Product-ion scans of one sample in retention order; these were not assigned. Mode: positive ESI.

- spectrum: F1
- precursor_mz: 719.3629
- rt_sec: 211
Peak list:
pic 145.0479 / 3
pic 207.0677 / 1
pic 211.1478 / 1
pic 313.1400 / 1
pic 353.0878 / 1
pic 359.1578 / 1
pic 368.1091 / 4
pic 368.6649 / 1
pic 369.1116 / 1
pic 381.1181 / 3
pic 463.2806 / 1
pic 481.2946 / 1
pic 485.2792 / 1
pic 521.2776 / 1
pic 523.2559 / 1
pic 538.2587 / 1
pic 539.2935 / 5
pic 540.3052 / 1
pic 541.2829 / 2
pic 554.2596 / 1
pic 555.2609 / 4
pic 556.2607 / 4
pic 557.3055 / 2
pic 573.2734 / 1
pic 665.3335 / 1
pic 683.3290 / 6
pic 684.3615 / 1
pic 685.3427 / 1
pic 701.3497 / 14
pic 702.3505 / 8
pic 703.3524 / 2
pic 707.3557 / 2
pic 716.3610 / 2
pic 717.3176 / 3
pic 717.3727 / 2
pic 719.3619 / 100
END

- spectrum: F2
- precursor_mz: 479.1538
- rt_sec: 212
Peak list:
pic 127.0361 / 6
pic 131.0803 / 3
pic 159.0422 / 4
pic 159.0810 / 6
pic 161.0594 / 4
pic 161.0988 / 3
pic 167.0863 / 5
pic 171.0420 / 6
pic 177.0504 / 3
pic 185.0953 / 7
pic 186.1033 / 5
pic 213.0925 / 18
pic 219.0495 / 3
pic 229.0865 / 4
pic 231.1007 / 100
pic 232.1037 / 16
pic 251.0660 / 6
pic 441.1416 / 5
END

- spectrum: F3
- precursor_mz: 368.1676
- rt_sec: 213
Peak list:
pic 105.0685 / 12
pic 119.0528 / 7
pic 119.0845 / 7
pic 121.0662 / 7
pic 121.1000 / 8
pic 123.1181 / 7
pic 141.0148 / 8
pic 149.1025 / 8
pic 157.0661 / 6
pic 176.1140 / 7
pic 191.0829 / 7
pic 201.0992 / 6
pic 207.0653 / 8
pic 221.0728 / 6
pic 237.0257 / 9
pic 256.1396 / 9
pic 262.9838 / 7
pic 264.0898 / 8
pic 265.1258 / 7
pic 274.0926 / 9
pic 279.1071 / 9
pic 288.0904 / 7
pic 294.1220 / 7
pic 299.1213 / 6
pic 302.1404 / 7
pic 304.0743 / 6
pic 308.1224 / 6
pic 333.0481 / 7
pic 339.1108 / 6
pic 344.6634 / 6
pic 350.1531 / 17
pic 358.1604 / 13
pic 359.1504 / 11
pic 359.6619 / 13
pic 366.1113 / 6
pic 368.1662 / 100
END

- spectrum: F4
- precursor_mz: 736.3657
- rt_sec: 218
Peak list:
pic 169.1339 / 1
pic 305.1600 / 1
pic 340.6569 / 1
pic 354.1822 / 1
pic 354.6562 / 6
pic 355.1576 / 3
pic 367.6604 / 1
pic 376.6692 / 10
pic 377.1710 / 5
pic 377.6678 / 1
pic 387.2323 / 1
pic 468.2209 / 1
pic 501.2776 / 1
pic 512.2452 / 1
pic 550.3004 / 1
pic 567.2933 / 1
pic 607.3348 / 1
pic 664.3474 / 6
pic 665.3450 / 2
pic 666.3468 / 1
pic 692.2637 / 1
pic 692.3375 / 18
pic 693.3439 / 6
pic 694.3470 / 2
pic 708.3078 / 1
pic 708.3693 / 4
pic 709.3664 / 1
pic 714.3841 / 1
pic 715.3831 / 2
pic 716.3795 / 1
pic 718.3580 / 1
pic 733.3559 / 10
pic 733.8599 / 7
pic 734.3595 / 4
pic 734.8616 / 1
pic 736.3659 / 100
END

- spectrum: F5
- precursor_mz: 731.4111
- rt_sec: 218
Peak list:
pic 105.0310 / 9
pic 161.1305 / 11
pic 169.1313 / 18
pic 175.0427 / 9
pic 197.1289 / 13
pic 207.0649 / 32
pic 212.1316 / 10
pic 221.0920 / 10
pic 286.1563 / 9
pic 305.1580 / 9
pic 315.0835 / 8
pic 354.1810 / 9
pic 354.6580 / 33
pic 376.6694 / 87
pic 377.1725 / 32
pic 377.6761 / 9
pic 387.2304 / 8
pic 468.2240 / 13
pic 490.2573 / 11
pic 490.3668 / 9
pic 518.2562 / 19
pic 567.2922 / 12
pic 615.3155 / 12
pic 664.3420 / 47
pic 665.3478 / 15
pic 670.3826 / 9
pic 686.3987 / 12
pic 692.3399 / 90
pic 693.3394 / 28
pic 696.3653 / 18
pic 708.3645 / 32
pic 714.2695 / 10
pic 714.3845 / 100
pic 715.3888 / 50
pic 716.3785 / 10
pic 718.3454 / 12
END

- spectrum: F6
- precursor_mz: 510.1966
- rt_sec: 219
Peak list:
pic 81.0704 / 11
pic 85.0283 / 16
pic 99.0455 / 12
pic 146.0586 / 25
pic 160.0744 / 18
pic 172.0812 / 12
pic 176.0696 / 91
pic 186.0233 / 12
pic 188.0697 / 65
pic 189.0565 / 23
pic 198.0956 / 11
pic 203.0647 / 11
pic 226.1245 / 54
pic 228.1323 / 14
pic 231.0990 / 21
pic 231.8885 / 17
pic 243.1053 / 33
pic 244.1334 / 100
pic 245.0679 / 17
pic 245.1411 / 41
pic 251.0823 / 23
pic 259.0910 / 17
pic 260.0791 / 15
pic 261.1143 / 51
pic 262.1137 / 12
pic 262.1464 / 91
pic 281.0842 / 22
pic 289.0579 / 45
pic 290.0502 / 10
pic 299.0918 / 15
pic 376.6665 / 18
pic 386.7137 / 10
pic 394.1023 / 11
pic 433.6768 / 12
pic 456.1629 / 12
pic 507.2130 / 12
END

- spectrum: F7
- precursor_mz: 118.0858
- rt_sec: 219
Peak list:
pic 105.5200 / 6
pic 118.0844 / 100
END

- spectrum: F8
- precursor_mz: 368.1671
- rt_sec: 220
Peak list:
pic 99.0444 / 3
pic 105.0355 / 3
pic 145.0142 / 3
pic 145.0477 / 5
pic 161.0072 / 4
pic 170.0732 / 3
pic 171.1171 / 3
pic 194.1022 / 4
pic 207.0746 / 4
pic 209.0718 / 3
pic 214.0895 / 4
pic 223.0770 / 4
pic 255.0454 / 4
pic 255.0941 / 4
pic 260.1243 / 5
pic 267.1261 / 6
pic 272.0523 / 4
pic 274.0667 / 6
pic 276.1093 / 4
pic 276.1323 / 6
pic 279.1385 / 3
pic 282.1064 / 3
pic 327.1214 / 5
pic 336.1138 / 3
pic 337.1557 / 6
pic 347.9429 / 3
pic 358.1442 / 4
pic 359.1566 / 6
pic 359.6645 / 4
pic 360.1299 / 4
pic 360.1678 / 6
pic 360.6660 / 6
pic 366.1688 / 100
pic 368.1689 / 25
END

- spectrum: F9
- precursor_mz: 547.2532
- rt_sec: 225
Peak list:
pic 143.0859 / 10
pic 145.1036 / 12
pic 147.1169 / 21
pic 157.1016 / 17
pic 171.1183 / 14
pic 173.0965 / 11
pic 175.1106 / 11
pic 183.1147 / 17
pic 209.1283 / 16
pic 221.1274 / 12
pic 249.1549 / 13
pic 263.1429 / 11
pic 291.1758 / 12
pic 309.1876 / 17
pic 337.1823 / 35
pic 355.1911 / 39
pic 377.2131 / 14
pic 381.2045 / 11
pic 387.1947 / 11
pic 405.2042 / 43
pic 406.2101 / 12
pic 423.2163 / 54
pic 424.2133 / 16
pic 425.2325 / 11
pic 433.1998 / 47
pic 434.1985 / 11
pic 441.2245 / 36
pic 451.2117 / 63
pic 452.2220 / 20
pic 469.2180 / 100
pic 470.2302 / 38
pic 487.2336 / 92
pic 488.2349 / 25
pic 505.2395 / 12
pic 529.2497 / 15
pic 547.2550 / 64
END

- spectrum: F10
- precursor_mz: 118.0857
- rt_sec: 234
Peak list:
pic 116.9965 / 6
pic 118.0652 / 13
pic 118.0860 / 100
pic 118.1264 / 11
END

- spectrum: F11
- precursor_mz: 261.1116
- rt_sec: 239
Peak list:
pic 107.0827 / 2
pic 121.1013 / 2
pic 154.0618 / 2
pic 161.0581 / 5
pic 161.0782 / 2
pic 162.0608 / 2
pic 163.1426 / 2
pic 172.0701 / 2
pic 176.0665 / 2
pic 180.0170 / 2
pic 187.0382 / 4
pic 189.0542 / 13
pic 200.0843 / 2
pic 201.0520 / 3
pic 201.1845 / 2
pic 202.0876 / 4
pic 203.0690 / 21
pic 203.9675 / 2
pic 214.0593 / 2
pic 219.0651 / 2
pic 229.0555 / 3
pic 230.0542 / 5
pic 231.0290 / 2
pic 231.0558 / 3
pic 232.1154 / 3
pic 236.9558 / 5
pic 239.9223 / 2
pic 243.1047 / 7
pic 245.0749 / 4
pic 245.1293 / 2
pic 246.0796 / 2
pic 246.1147 / 3
pic 249.0278 / 2
pic 251.9197 / 3
pic 259.0959 / 4
pic 261.1139 / 100
END

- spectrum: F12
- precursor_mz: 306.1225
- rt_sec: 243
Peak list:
pic 120.0460 / 16
pic 146.0606 / 16
pic 161.0710 / 7
pic 182.0883 / 7
pic 190.0709 / 6
pic 195.0490 / 5
pic 208.9574 / 5
pic 214.9520 / 9
pic 219.0861 / 6
pic 231.0862 / 10
pic 232.0732 / 5
pic 233.0787 / 6
pic 242.9775 / 5
pic 247.0874 / 32
pic 248.0956 / 9
pic 248.1211 / 9
pic 250.1012 / 8
pic 251.0707 / 7
pic 253.8931 / 6
pic 257.0592 / 6
pic 258.0855 / 12
pic 259.0952 / 31
pic 261.1141 / 20
pic 263.0777 / 6
pic 264.1384 / 9
pic 264.9368 / 6
pic 267.2440 / 7
pic 272.9218 / 7
pic 275.0468 / 6
pic 275.0851 / 34
pic 287.0790 / 5
pic 290.2649 / 6
pic 295.7728 / 7
pic 303.0533 / 9
pic 304.1366 / 10
pic 306.1244 / 100
END

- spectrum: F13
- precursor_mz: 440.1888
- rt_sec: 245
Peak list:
pic 85.0269 / 13
pic 171.1180 / 4
pic 176.0095 / 4
pic 181.0830 / 4
pic 207.0375 / 6
pic 212.9417 / 5
pic 213.0907 / 4
pic 219.0661 / 4
pic 221.1234 / 5
pic 231.0738 / 5
pic 267.0886 / 4
pic 269.0833 / 5
pic 283.1615 / 5
pic 291.1150 / 5
pic 309.1430 / 5
pic 321.0868 / 4
pic 323.0671 / 5
pic 328.6586 / 8
pic 337.6696 / 7
pic 344.1317 / 4
pic 356.1300 / 4
pic 360.1507 / 8
pic 361.2102 / 6
pic 374.9889 / 4
pic 376.1668 / 6
pic 376.7168 / 4
pic 383.1427 / 5
pic 383.8116 / 5
pic 390.1779 / 4
pic 406.1777 / 4
pic 407.1825 / 4
pic 433.0806 / 5
pic 434.0632 / 4
pic 438.0242 / 4
pic 438.1641 / 5
pic 440.1900 / 100
END

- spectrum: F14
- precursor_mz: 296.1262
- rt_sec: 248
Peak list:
pic 84.9588 / 8
pic 106.0193 / 8
pic 144.0565 / 5
pic 147.0456 / 6
pic 150.0611 / 9
pic 158.1025 / 5
pic 172.0458 / 9
pic 183.0475 / 11
pic 202.1682 / 5
pic 211.0743 / 5
pic 222.0734 / 7
pic 229.9142 / 8
pic 244.9981 / 10
pic 251.0113 / 4
pic 268.1028 / 6
pic 273.9413 / 7
pic 275.0643 / 12
pic 278.0638 / 10
pic 284.8814 / 6
pic 291.1132 / 4
pic 294.1084 / 8
pic 294.1479 / 10
pic 296.1225 / 100
END

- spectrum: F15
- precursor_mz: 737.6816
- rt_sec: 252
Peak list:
pic 273.0634 / 22
pic 288.0872 / 100
pic 289.0898 / 21
pic 290.0879 / 3
pic 329.0191 / 4
pic 344.0490 / 6
pic 347.0294 / 3
pic 362.0540 / 7
pic 363.0617 / 3
pic 380.0685 / 8
pic 381.0718 / 4
pic 613.1122 / 29
pic 614.1132 / 7
pic 615.1104 / 3
pic 631.1240 / 12
pic 632.1269 / 4
END

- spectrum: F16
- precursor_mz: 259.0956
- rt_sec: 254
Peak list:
pic 101.0572 / 3
pic 121.0261 / 4
pic 142.0669 / 3
pic 157.0587 / 3
pic 161.0589 / 4
pic 170.0281 / 4
pic 185.0931 / 3
pic 189.0527 / 10
pic 197.0498 / 3
pic 201.0477 / 5
pic 202.0628 / 4
pic 202.0866 / 6
pic 203.0184 / 4
pic 203.0668 / 6
pic 205.0392 / 3
pic 212.0495 / 5
pic 213.9666 / 4
pic 215.0572 / 16
pic 216.0617 / 3
pic 216.9265 / 5
pic 217.0336 / 3
pic 217.0811 / 4
pic 226.0727 / 3
pic 227.0720 / 11
pic 228.0752 / 4
pic 229.0483 / 27
pic 230.0383 / 4
pic 234.9447 / 15
pic 236.9505 / 6
pic 242.0069 / 4
pic 243.0637 / 12
pic 244.0741 / 5
pic 245.0727 / 3
pic 252.9515 / 13
pic 254.9492 / 4
pic 259.0927 / 100
END

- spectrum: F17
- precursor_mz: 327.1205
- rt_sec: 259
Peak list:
pic 144.0655 / 9
pic 155.0838 / 9
pic 170.0547 / 9
pic 181.0612 / 13
pic 183.0763 / 11
pic 189.0582 / 8
pic 191.0716 / 9
pic 194.0744 / 11
pic 213.0806 / 9
pic 215.0245 / 14
pic 219.0780 / 12
pic 219.1015 / 8
pic 228.0840 / 20
pic 233.0827 / 9
pic 237.0814 / 9
pic 238.0824 / 12
pic 239.0730 / 20
pic 241.0921 / 14
pic 242.7499 / 9
pic 250.0795 / 8
pic 255.0676 / 10
pic 259.0982 / 10
pic 265.0772 / 10
pic 269.0982 / 9
pic 270.1118 / 9
pic 272.0917 / 10
pic 273.0431 / 9
pic 281.0847 / 24
pic 282.0976 / 21
pic 283.0978 / 18
pic 285.1069 / 14
pic 291.0985 / 28
pic 297.1057 / 20
pic 299.0322 / 10
pic 324.0984 / 10
pic 327.1225 / 100
END

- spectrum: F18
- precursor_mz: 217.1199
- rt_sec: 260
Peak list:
pic 105.0366 / 9
pic 128.0657 / 9
pic 131.0890 / 11
pic 132.0518 / 7
pic 145.1031 / 8
pic 147.1170 / 5
pic 150.0519 / 6
pic 151.9354 / 4
pic 161.0347 / 13
pic 161.1236 / 6
pic 166.0009 / 4
pic 170.0414 / 24
pic 172.1116 / 6
pic 175.0455 / 7
pic 178.0224 / 7
pic 184.0378 / 17
pic 193.0314 / 9
pic 193.0583 / 35
pic 206.0644 / 9
pic 215.0181 / 10
pic 215.1007 / 5
pic 217.1208 / 100
END

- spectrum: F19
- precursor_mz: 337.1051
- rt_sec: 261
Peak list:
pic 136.0843 / 7
pic 148.0790 / 6
pic 151.1101 / 4
pic 159.0622 / 9
pic 159.1155 / 4
pic 171.0882 / 7
pic 177.0939 / 5
pic 182.0495 / 4
pic 185.0891 / 4
pic 203.1895 / 3
pic 209.0591 / 5
pic 223.0577 / 8
pic 226.1087 / 5
pic 229.1189 / 5
pic 238.9759 / 6
pic 243.0342 / 6
pic 250.1213 / 6
pic 274.1164 / 6
pic 276.8979 / 4
pic 282.0987 / 10
pic 293.0076 / 7
pic 293.0793 / 3
pic 293.1412 / 6
pic 294.1239 / 7
pic 294.9371 / 7
pic 299.8994 / 5
pic 300.8925 / 5
pic 315.1086 / 4
pic 316.0455 / 2
pic 330.1339 / 4
pic 331.0480 / 5
pic 333.1062 / 6
pic 335.0204 / 4
pic 335.1762 / 3
pic 337.1041 / 100
END

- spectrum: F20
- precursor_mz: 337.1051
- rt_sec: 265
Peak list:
pic 107.0826 / 4
pic 121.0279 / 5
pic 130.9994 / 5
pic 149.0637 / 8
pic 169.0384 / 3
pic 177.0523 / 3
pic 191.0363 / 4
pic 193.0615 / 5
pic 196.1123 / 7
pic 207.0697 / 5
pic 210.1309 / 4
pic 211.1356 / 6
pic 221.0515 / 4
pic 227.1255 / 3
pic 236.0837 / 4
pic 247.1381 / 4
pic 260.1000 / 3
pic 270.9333 / 3
pic 271.0144 / 3
pic 272.8908 / 4
pic 282.0927 / 7
pic 291.0829 / 5
pic 292.1404 / 5
pic 294.0618 / 4
pic 294.1181 / 8
pic 296.9145 / 7
pic 297.8666 / 6
pic 306.9019 / 3
pic 310.0296 / 5
pic 312.9211 / 11
pic 327.0509 / 4
pic 327.1017 / 6
pic 329.6556 / 4
pic 333.1808 / 4
pic 335.2127 / 4
pic 337.1021 / 100
END

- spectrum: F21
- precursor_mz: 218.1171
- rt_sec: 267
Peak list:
pic 98.0918 / 9
pic 99.0817 / 10
pic 131.0881 / 13
pic 133.0194 / 10
pic 134.0681 / 9
pic 143.0253 / 14
pic 144.0528 / 10
pic 145.0652 / 70
pic 146.0619 / 23
pic 146.9971 / 13
pic 147.0707 / 11
pic 152.0679 / 10
pic 157.0654 / 20
pic 159.0806 / 25
pic 160.0840 / 43
pic 160.1126 / 8
pic 161.0322 / 13
pic 162.0513 / 17
pic 163.9645 / 12
pic 165.0702 / 8
pic 167.0799 / 10
pic 169.0741 / 10
pic 170.0903 / 11
pic 173.0432 / 15
pic 173.0922 / 23
pic 173.1112 / 18
pic 174.1066 / 24
pic 175.0199 / 9
pic 183.0403 / 11
pic 183.9946 / 9
pic 185.0920 / 21
pic 186.0896 / 14
pic 187.0913 / 9
pic 202.1146 / 12
pic 210.1257 / 9
pic 218.1194 / 100
END

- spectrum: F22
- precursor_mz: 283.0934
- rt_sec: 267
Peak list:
pic 99.9838 / 9
pic 117.0621 / 9
pic 131.0682 / 10
pic 145.0792 / 10
pic 149.0970 / 11
pic 152.1028 / 12
pic 156.0826 / 12
pic 160.1129 / 29
pic 161.1145 / 36
pic 163.1346 / 10
pic 175.0336 / 12
pic 181.0410 / 9
pic 181.0871 / 12
pic 193.1420 / 52
pic 194.0899 / 12
pic 195.9944 / 10
pic 196.1098 / 19
pic 204.1796 / 10
pic 218.0069 / 12
pic 220.1354 / 16
pic 221.1359 / 33
pic 224.0987 / 9
pic 226.1165 / 11
pic 236.9653 / 14
pic 241.9339 / 10
pic 249.1293 / 22
pic 250.1288 / 12
pic 254.1595 / 23
pic 256.0576 / 12
pic 260.9996 / 10
pic 266.1488 / 22
pic 267.1625 / 22
pic 273.0554 / 9
pic 281.0803 / 14
pic 281.1602 / 68
pic 283.0946 / 100
END

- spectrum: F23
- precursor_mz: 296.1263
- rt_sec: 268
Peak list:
pic 91.0534 / 4
pic 95.0482 / 6
pic 123.0424 / 5
pic 169.0671 / 4
pic 185.0572 / 5
pic 189.1096 / 7
pic 192.1323 / 7
pic 193.1412 / 11
pic 199.1047 / 7
pic 205.0862 / 5
pic 206.9213 / 4
pic 211.0776 / 6
pic 216.0592 / 4
pic 217.1033 / 4
pic 220.1572 / 6
pic 234.0770 / 4
pic 235.2825 / 6
pic 235.8348 / 10
pic 238.1051 / 9
pic 241.0811 / 8
pic 241.7312 / 10
pic 245.1255 / 5
pic 261.0783 / 4
pic 261.1141 / 5
pic 263.0954 / 3
pic 271.0358 / 7
pic 277.0706 / 6
pic 278.0603 / 5
pic 280.0335 / 4
pic 280.1761 / 5
pic 283.0256 / 5
pic 290.9005 / 5
pic 292.1029 / 5
pic 296.1263 / 100
END

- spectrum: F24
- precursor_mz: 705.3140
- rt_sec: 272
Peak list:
pic 213.0888 / 3
pic 243.0983 / 100
pic 244.1022 / 11
pic 364.1525 / 45
pic 365.1492 / 5
END

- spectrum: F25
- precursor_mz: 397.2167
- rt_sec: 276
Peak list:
pic 129.0683 / 3
pic 145.0657 / 7
pic 155.0856 / 19
pic 157.0648 / 4
pic 158.0723 / 8
pic 171.0796 / 7
pic 173.0959 / 25
pic 183.0791 / 3
pic 195.0789 / 5
pic 197.0968 / 17
pic 199.1120 / 11
pic 205.1003 / 4
pic 208.0883 / 3
pic 209.0951 / 3
pic 213.1275 / 5
pic 219.0794 / 7
pic 220.0860 / 3
pic 223.1122 / 7
pic 225.1270 / 3
pic 233.0963 / 5
pic 237.1282 / 7
pic 247.1123 / 3
pic 265.1577 / 13
pic 275.1422 / 6
pic 289.1600 / 6
pic 303.1380 / 100
pic 304.1429 / 17
pic 397.2153 / 21
END

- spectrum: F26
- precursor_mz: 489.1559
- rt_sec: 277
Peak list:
pic 129.0711 / 6
pic 145.0612 / 4
pic 147.0422 / 3
pic 157.0629 / 12
pic 171.0773 / 9
pic 175.0393 / 11
pic 183.0853 / 5
pic 184.0888 / 6
pic 191.0355 / 4
pic 199.1108 / 34
pic 203.0329 / 8
pic 203.0734 / 3
pic 205.0490 / 6
pic 217.0924 / 5
pic 244.0561 / 7
pic 245.0813 / 100
pic 246.0804 / 9
pic 247.1006 / 4
pic 255.1024 / 4
pic 257.0437 / 6
pic 261.1824 / 6
pic 262.0728 / 3
pic 272.0562 / 10
pic 273.0636 / 13
pic 274.0712 / 4
pic 275.0547 / 4
pic 281.0804 / 4
pic 288.0829 / 4
pic 311.1284 / 4
pic 338.1517 / 3
pic 341.0534 / 4
pic 381.6564 / 5
pic 471.1867 / 7
pic 473.2222 / 4
pic 473.2572 / 4
pic 487.1499 / 4
END

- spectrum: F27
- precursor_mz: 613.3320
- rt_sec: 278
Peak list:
pic 121.0609 / 8
pic 145.0575 / 6
pic 146.0693 / 6
pic 155.0608 / 5
pic 157.0648 / 23
pic 159.0809 / 6
pic 171.0790 / 8
pic 171.1149 / 5
pic 173.0990 / 24
pic 183.0791 / 15
pic 185.0956 / 19
pic 187.1163 / 6
pic 197.0947 / 18
pic 199.1120 / 100
pic 200.1151 / 15
pic 209.0998 / 6
pic 211.1136 / 5
pic 223.1109 / 11
pic 224.1162 / 5
pic 225.1244 / 10
pic 237.1260 / 13
pic 248.1159 / 7
pic 265.1582 / 9
pic 275.1395 / 5
pic 303.1428 / 13
pic 304.1400 / 5
pic 330.1805 / 6
pic 369.2006 / 7
pic 395.2079 / 5
pic 397.2165 / 10
pic 398.1845 / 7
pic 501.2494 / 8
pic 520.2543 / 5
pic 595.3165 / 46
pic 596.3173 / 9
pic 613.3341 / 21
END

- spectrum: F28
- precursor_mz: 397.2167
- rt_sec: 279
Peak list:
pic 121.0652 / 5
pic 122.0354 / 7
pic 155.0850 / 19
pic 156.0909 / 6
pic 157.0648 / 5
pic 158.1033 / 4
pic 169.0581 / 4
pic 173.0975 / 30
pic 179.7961 / 5
pic 184.0858 / 6
pic 185.0903 / 7
pic 197.0951 / 18
pic 198.1015 / 6
pic 199.1088 / 12
pic 205.1011 / 4
pic 207.0746 / 4
pic 219.0798 / 9
pic 223.1140 / 9
pic 233.0962 / 11
pic 234.1063 / 7
pic 237.1273 / 6
pic 243.1062 / 6
pic 245.0863 / 13
pic 246.1088 / 9
pic 249.0887 / 6
pic 260.1141 / 7
pic 261.0781 / 4
pic 265.1606 / 15
pic 289.1548 / 7
pic 290.1626 / 9
pic 303.1366 / 100
pic 303.3013 / 6
pic 304.1429 / 11
pic 349.0652 / 7
pic 395.2294 / 5
pic 397.2153 / 24
END

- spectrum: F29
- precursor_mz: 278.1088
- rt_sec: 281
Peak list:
pic 85.0636 / 4
pic 113.0576 / 28
pic 116.0804 / 4
pic 120.0412 / 4
pic 121.0269 / 17
pic 145.0692 / 6
pic 166.0489 / 100
pic 167.0565 / 7
pic 175.0768 / 5
pic 234.9639 / 3
pic 247.1054 / 3
pic 258.9754 / 4
pic 275.1497 / 4
pic 278.1073 / 60
END

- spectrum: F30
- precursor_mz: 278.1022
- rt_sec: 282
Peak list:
pic 80.9464 / 6
pic 113.0598 / 17
pic 114.0659 / 7
pic 121.0291 / 11
pic 133.0975 / 6
pic 134.0580 / 6
pic 147.0350 / 4
pic 148.0394 / 6
pic 166.0485 / 100
pic 167.0386 / 12
pic 167.0520 / 14
pic 175.0379 / 4
pic 178.0303 / 5
pic 181.0919 / 8
pic 187.0709 / 5
pic 189.1633 / 6
pic 190.0427 / 5
pic 198.9545 / 4
pic 200.0278 / 5
pic 200.0740 / 5
pic 210.0634 / 4
pic 219.0576 / 7
pic 223.0502 / 5
pic 229.0892 / 7
pic 245.0584 / 9
pic 248.0568 / 4
pic 252.0829 / 5
pic 256.0457 / 5
pic 257.0696 / 15
pic 258.0849 / 6
pic 265.0563 / 5
pic 265.2024 / 6
pic 266.0701 / 16
pic 267.0764 / 7
pic 275.0816 / 12
pic 278.1007 / 46
END

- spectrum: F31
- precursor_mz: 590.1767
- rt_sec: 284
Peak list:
pic 143.0250 / 4
pic 155.0842 / 5
pic 175.0351 / 7
pic 183.0789 / 6
pic 187.0401 / 5
pic 201.0530 / 5
pic 229.0844 / 36
pic 230.0885 / 5
pic 248.0576 / 51
pic 257.0643 / 47
pic 257.7264 / 4
pic 265.7401 / 3
pic 266.0697 / 100
pic 266.2839 / 7
pic 267.0324 / 4
pic 267.0624 / 10
pic 275.0747 / 84
pic 276.0823 / 13
pic 277.0728 / 3
pic 285.0420 / 14
pic 286.0456 / 4
pic 303.0529 / 27
pic 304.0538 / 4
pic 321.0601 / 5
pic 355.0984 / 3
pic 362.0984 / 81
pic 363.0972 / 9
pic 365.1101 / 11
pic 371.0566 / 5
pic 371.1026 / 97
pic 372.1075 / 14
pic 380.1097 / 13
pic 409.6965 / 18
pic 410.1977 / 6
pic 476.1373 / 31
pic 477.1445 / 13
END

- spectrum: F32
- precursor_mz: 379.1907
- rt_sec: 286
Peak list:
pic 95.0095 / 16
pic 95.0839 / 4
pic 158.9802 / 4
pic 159.0073 / 100
pic 160.0134 / 12
pic 161.0014 / 3
pic 175.0424 / 3
pic 195.0453 / 3
pic 246.0315 / 3
pic 259.0551 / 4
pic 267.0742 / 3
pic 366.1404 / 7
pic 379.1921 / 25
END

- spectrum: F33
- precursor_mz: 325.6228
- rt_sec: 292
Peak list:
pic 84.9556 / 48
pic 105.0315 / 59
pic 151.1139 / 36
pic 167.0108 / 25
pic 174.9875 / 32
pic 183.0838 / 31
pic 190.0615 / 35
pic 193.0728 / 49
pic 195.9829 / 42
pic 207.9951 / 33
pic 223.0707 / 32
pic 225.1152 / 28
pic 227.0413 / 30
pic 231.0619 / 38
pic 249.0840 / 32
pic 254.0528 / 51
pic 255.0431 / 27
pic 259.0296 / 41
pic 259.1186 / 43
pic 270.9168 / 42
pic 271.0997 / 86
pic 272.0224 / 31
pic 281.0669 / 37
pic 282.0957 / 59
pic 283.1218 / 27
pic 285.1128 / 84
pic 291.0112 / 31
pic 292.7799 / 37
pic 294.1008 / 35
pic 296.1383 / 26
pic 297.1134 / 100
pic 303.1560 / 27
pic 308.0490 / 32
pic 308.0866 / 33
pic 308.8994 / 31
pic 313.0673 / 31
END

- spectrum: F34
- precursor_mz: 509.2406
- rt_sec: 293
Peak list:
pic 146.0936 / 7
pic 161.1246 / 6
pic 171.0787 / 5
pic 175.0424 / 6
pic 177.0860 / 18
pic 182.0621 / 5
pic 182.1002 / 7
pic 189.0118 / 5
pic 211.0592 / 5
pic 228.0633 / 6
pic 247.0221 / 5
pic 251.0619 / 16
pic 259.0580 / 8
pic 265.1146 / 6
pic 266.1142 / 100
pic 267.0617 / 10
pic 267.1130 / 26
pic 274.0707 / 7
pic 281.0820 / 31
pic 316.0764 / 6
pic 327.1211 / 10
pic 349.1367 / 5
pic 353.1339 / 5
pic 356.9240 / 6
pic 377.1691 / 7
pic 379.0508 / 5
pic 405.1583 / 5
pic 414.1441 / 5
pic 442.8009 / 7
pic 462.8250 / 5
pic 467.1641 / 5
pic 471.1896 / 8
pic 471.2962 / 6
pic 492.5349 / 10
pic 495.0987 / 6
pic 495.1382 / 6
END

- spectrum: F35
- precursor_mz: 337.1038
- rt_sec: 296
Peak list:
pic 116.9856 / 3
pic 175.0548 / 4
pic 182.0967 / 3
pic 185.9714 / 3
pic 218.0148 / 4
pic 219.1782 / 9
pic 225.8941 / 4
pic 236.1187 / 4
pic 237.1605 / 4
pic 250.0754 / 4
pic 259.1072 / 5
pic 266.8401 / 4
pic 273.0889 / 4
pic 278.0474 / 3
pic 281.0356 / 5
pic 283.0919 / 4
pic 287.0520 / 4
pic 289.9949 / 4
pic 293.1325 / 4
pic 294.8934 / 3
pic 294.9204 / 5
pic 297.0712 / 4
pic 302.8969 / 7
pic 305.0771 / 3
pic 308.8999 / 4
pic 312.9230 / 3
pic 315.0893 / 5
pic 316.0942 / 3
pic 317.9629 / 4
pic 326.0904 / 3
pic 333.0708 / 3
pic 335.0148 / 4
pic 335.0839 / 7
pic 335.1199 / 7
pic 335.2255 / 3
pic 337.1061 / 100
END

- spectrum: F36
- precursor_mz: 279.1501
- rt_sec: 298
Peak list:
pic 84.9597 / 7
pic 95.0774 / 3
pic 119.0478 / 8
pic 123.0429 / 7
pic 128.0625 / 6
pic 134.0638 / 4
pic 136.0797 / 23
pic 144.0793 / 100
pic 147.0482 / 8
pic 157.0909 / 5
pic 184.0704 / 9
pic 189.0558 / 8
pic 210.9168 / 7
pic 213.0181 / 7
pic 213.9232 / 9
pic 219.0680 / 5
pic 220.1410 / 12
pic 227.1123 / 6
pic 228.9941 / 10
pic 236.9510 / 19
pic 246.9140 / 5
pic 266.0144 / 7
pic 266.2013 / 7
pic 270.8418 / 10
pic 279.1513 / 33
END

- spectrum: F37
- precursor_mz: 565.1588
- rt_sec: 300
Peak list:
pic 134.0527 / 3
pic 241.1935 / 3
pic 265.1592 / 3
pic 272.0875 / 10
pic 294.0735 / 100
pic 295.0303 / 4
pic 295.0739 / 21
pic 310.7009 / 3
pic 331.1357 / 5
pic 337.1041 / 8
pic 338.0817 / 3
pic 364.0837 / 3
pic 484.3000 / 3
pic 496.1606 / 3
END

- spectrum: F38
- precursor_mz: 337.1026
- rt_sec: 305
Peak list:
pic 133.0987 / 5
pic 153.0639 / 5
pic 155.1594 / 4
pic 162.0549 / 5
pic 179.1024 / 5
pic 201.0827 / 5
pic 201.9359 / 7
pic 218.1145 / 4
pic 226.9141 / 4
pic 227.0743 / 4
pic 234.9527 / 4
pic 235.1790 / 7
pic 237.0950 / 5
pic 240.0654 / 5
pic 252.9392 / 6
pic 254.1130 / 5
pic 257.0702 / 5
pic 259.0877 / 5
pic 262.0982 / 5
pic 269.0722 / 4
pic 277.0503 / 5
pic 282.0930 / 6
pic 288.0402 / 5
pic 294.9139 / 4
pic 299.0161 / 5
pic 302.3317 / 4
pic 310.0645 / 5
pic 311.2669 / 6
pic 312.9359 / 8
pic 314.8073 / 4
pic 314.9144 / 5
pic 315.1021 / 6
pic 315.1378 / 4
pic 317.0949 / 5
pic 335.2167 / 4
pic 337.1042 / 100
END

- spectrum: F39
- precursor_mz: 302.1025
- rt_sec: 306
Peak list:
pic 85.0256 / 5
pic 124.0781 / 6
pic 125.1002 / 8
pic 133.0874 / 7
pic 157.0653 / 5
pic 163.0432 / 7
pic 169.0611 / 6
pic 180.0482 / 9
pic 183.0309 / 6
pic 189.0517 / 8
pic 201.0485 / 7
pic 202.0410 / 9
pic 223.7600 / 5
pic 229.0533 / 11
pic 232.0890 / 7
pic 236.9124 / 7
pic 254.0436 / 6
pic 258.0816 / 10
pic 259.0965 / 35
pic 260.0853 / 9
pic 263.1981 / 8
pic 264.0622 / 7
pic 268.0768 / 10
pic 270.0397 / 7
pic 271.9573 / 12
pic 272.0562 / 35
pic 273.0589 / 6
pic 280.0507 / 8
pic 280.7938 / 10
pic 283.2657 / 11
pic 286.0733 / 7
pic 287.0803 / 72
pic 290.0682 / 10
pic 294.8431 / 9
pic 299.1407 / 7
pic 302.1005 / 100
END

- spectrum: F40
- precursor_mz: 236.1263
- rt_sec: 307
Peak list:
pic 87.0445 / 4
pic 121.0630 / 7
pic 133.0973 / 4
pic 134.0600 / 100
pic 152.0702 / 23
pic 175.1017 / 4
pic 194.8594 / 3
pic 198.9118 / 4
pic 212.0601 / 3
pic 218.1179 / 15
pic 219.1131 / 6
pic 224.9888 / 4
pic 232.9695 / 3
pic 233.0409 / 3
END

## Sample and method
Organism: Citrus sinensis
Mass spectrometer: maXis 4G
Preparation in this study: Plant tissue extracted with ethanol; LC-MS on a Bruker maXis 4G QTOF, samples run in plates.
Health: Survivor
Genotype: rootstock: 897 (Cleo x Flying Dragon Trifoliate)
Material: Roots
Strain: Ruby Red
Hlb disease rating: 2.5
Project: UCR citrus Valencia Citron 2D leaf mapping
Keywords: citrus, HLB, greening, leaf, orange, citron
